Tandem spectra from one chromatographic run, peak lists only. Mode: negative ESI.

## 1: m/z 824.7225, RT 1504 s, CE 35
78.0259	0.106
95.0089	0.100
156.8799	0.135
166.0233	0.122
188.9380	0.149
191.1034	0.124
400.8649	0.240
506.8309	0.337
555.9849	0.140
612.7951	1.000
718.7607	0.325

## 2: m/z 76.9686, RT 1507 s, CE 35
59.9658	0.008
76.9686	1.000

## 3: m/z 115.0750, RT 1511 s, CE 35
52.0325	0.029
59.9838	0.075
71.0123	0.240
71.0487	0.158
73.0393	0.043
74.9462	0.036
87.0552	0.046
89.0130	0.048
97.0275	0.042
99.9245	0.166
115.0749	1.000

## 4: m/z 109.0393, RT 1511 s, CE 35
53.2060	0.689
55.4871	0.876
59.7818	0.762
67.1987	0.768
68.5594	0.910
74.1476	0.917
79.0766	1.000
82.2969	0.910
83.0484	0.955
91.8264	0.819

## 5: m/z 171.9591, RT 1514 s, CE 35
52.9913	0.174
65.9947	1.000
118.0472	0.198
154.9457	0.916
160.8057	0.186

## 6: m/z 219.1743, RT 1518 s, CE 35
75.0886	0.007
219.1743	1.000

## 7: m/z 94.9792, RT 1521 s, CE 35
76.9686	1.000
94.9791	0.633

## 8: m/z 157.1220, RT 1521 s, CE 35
55.9664	0.012
61.9841	0.014
113.0593	0.072
113.0953	0.024
130.0391	0.041
134.9716	0.067
157.1219	1.000

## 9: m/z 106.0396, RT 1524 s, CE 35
64.0177	0.095
65.0130	0.191
90.0005	0.013
106.0395	1.000

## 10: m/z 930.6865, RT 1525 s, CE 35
546.5543	0.248
612.7965	0.603
718.7553	1.000
765.2616	0.268

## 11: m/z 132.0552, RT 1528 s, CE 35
65.0130	0.078
91.0287	0.077
106.0396	0.087
115.9192	1.000
116.9191	0.091
122.8328	0.041

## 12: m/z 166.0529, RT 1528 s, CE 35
68.9943	0.011
79.9558	0.401
80.9637	0.032
166.0529	1.000

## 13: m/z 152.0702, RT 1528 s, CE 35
72.9783	0.305
104.9292	0.327
122.0360	1.000
152.0701	0.727

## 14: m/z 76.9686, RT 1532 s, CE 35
59.9659	0.006
76.9686	1.000

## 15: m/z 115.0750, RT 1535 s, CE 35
59.0123	0.043
59.9837	0.063
71.0124	0.193
71.0488	0.228
99.9244	0.147
115.0749	1.000

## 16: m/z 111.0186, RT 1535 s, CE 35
76.0401	0.160
83.0484	0.193
111.0186	1.000

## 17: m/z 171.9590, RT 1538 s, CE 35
55.9552	0.141
64.0082	0.136
65.9947	1.000
86.0229	0.185
154.9463	0.766
154.9573	0.184

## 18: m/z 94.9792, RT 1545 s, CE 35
76.9686	1.000
94.9791	0.699

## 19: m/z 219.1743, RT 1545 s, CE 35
54.0605	0.006
73.0594	0.006
101.9083	0.007
191.1677	0.007
219.1742	1.000

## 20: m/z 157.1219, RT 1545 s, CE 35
59.0288	0.013
65.0129	0.021
74.9802	0.012
77.8826	0.014
113.0594	0.078
113.0958	0.022
130.0396	0.035
134.9716	0.054
157.1220	1.000

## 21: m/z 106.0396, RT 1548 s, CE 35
64.0178	0.108
65.0131	0.136
106.0396	1.000

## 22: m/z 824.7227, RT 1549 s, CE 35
85.0600	0.095
111.9976	0.110
188.9376	0.274
253.8502	0.140
400.8647	0.280
479.2445	0.113
506.8308	0.380
612.7938	1.000
665.7843	0.130
718.7585	0.294

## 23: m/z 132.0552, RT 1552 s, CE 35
65.0130	0.048
68.9945	0.043
73.0634	0.047
80.9635	0.045
87.0226	0.043
106.0395	0.054
115.9191	1.000
116.9199	0.060

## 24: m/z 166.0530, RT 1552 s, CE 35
68.9941	0.012
79.9558	0.395
80.9637	0.033
166.0529	1.000

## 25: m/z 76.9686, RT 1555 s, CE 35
59.9658	0.006
76.9686	1.000

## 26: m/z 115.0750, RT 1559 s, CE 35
59.0124	0.037
59.0406	0.033
59.9837	0.096
62.9988	0.027
71.0124	0.161
71.0487	0.202
99.9242	0.099
115.0750	1.000

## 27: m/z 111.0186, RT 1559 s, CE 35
68.0127	0.196
83.0489	0.144
84.9897	0.134
86.1002	0.141
105.8732	0.213
111.0186	1.000

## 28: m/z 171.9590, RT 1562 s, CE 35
58.0802	0.167
65.9947	1.000
154.9462	0.740

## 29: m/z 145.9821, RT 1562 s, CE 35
79.1026	0.801
81.0443	0.888
100.0387	0.723
102.0547	1.000
119.8648	0.978

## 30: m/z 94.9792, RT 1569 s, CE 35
76.9686	1.000
94.9791	0.687

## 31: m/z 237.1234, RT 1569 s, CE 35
75.0408	0.012
87.9635	0.014
90.9900	0.018
155.8963	0.014
166.0521	0.016
188.9380	0.081
193.1337	0.163
206.9487	0.052
237.1237	1.000

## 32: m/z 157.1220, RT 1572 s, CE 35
70.0283	0.013
113.0592	0.084
113.0957	0.031
116.0252	0.015
130.0396	0.022
134.9716	0.051
140.1027	0.016
157.1219	1.000

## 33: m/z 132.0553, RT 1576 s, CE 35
60.9993	0.036
65.0130	0.071
78.9403	0.046
91.0287	0.056
99.9243	0.048
106.0398	0.096
107.0231	0.054
115.9191	1.000
116.9192	0.062
130.1072	0.047

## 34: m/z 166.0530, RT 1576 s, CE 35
68.9944	0.013
79.9558	0.386
80.9637	0.034
166.0529	1.000

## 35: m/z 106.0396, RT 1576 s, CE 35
53.9251	0.018
64.0179	0.125
65.0130	0.165
106.0396	1.000

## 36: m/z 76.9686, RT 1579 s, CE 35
75.9607	0.078
76.9685	1.000

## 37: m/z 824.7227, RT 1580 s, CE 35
109.9636	0.083
110.9636	0.078
114.0626	0.084
188.9372	0.174
379.7025	0.094
391.8395	0.103
400.8653	0.170
441.7917	0.088
495.8219	0.090
506.8312	0.380
549.5179	0.111
612.7950	1.000
718.7640	0.226

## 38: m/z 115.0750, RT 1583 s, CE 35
59.0124	0.048
59.9839	0.079
71.0125	0.271
71.0489	0.183
99.9243	0.124
115.0749	1.000

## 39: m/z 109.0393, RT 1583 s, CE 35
56.8495	0.511
57.6431	0.465
68.6034	0.461
70.8278	0.534
91.1730	1.000
91.1778	0.709

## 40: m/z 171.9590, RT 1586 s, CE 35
65.9947	1.000
74.8936	0.201
116.0490	0.172
154.9459	0.766

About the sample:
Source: Mus musculus
Instrument: Thermo Q Exactive Orbitrap
Study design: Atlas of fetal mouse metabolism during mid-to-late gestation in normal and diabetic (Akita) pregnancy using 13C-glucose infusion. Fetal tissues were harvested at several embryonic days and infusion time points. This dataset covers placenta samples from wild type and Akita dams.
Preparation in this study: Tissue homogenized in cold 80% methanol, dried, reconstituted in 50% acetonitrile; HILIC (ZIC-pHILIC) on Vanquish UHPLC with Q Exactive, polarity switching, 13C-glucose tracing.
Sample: material: placenta; method: HILIC, polarity switching, 13C-glucose tracing; genotype: Akita (diabetic dam); chromatography: HILIC; SeQuant ZIC-HILIC (150 x 2.1mm,5um)
Data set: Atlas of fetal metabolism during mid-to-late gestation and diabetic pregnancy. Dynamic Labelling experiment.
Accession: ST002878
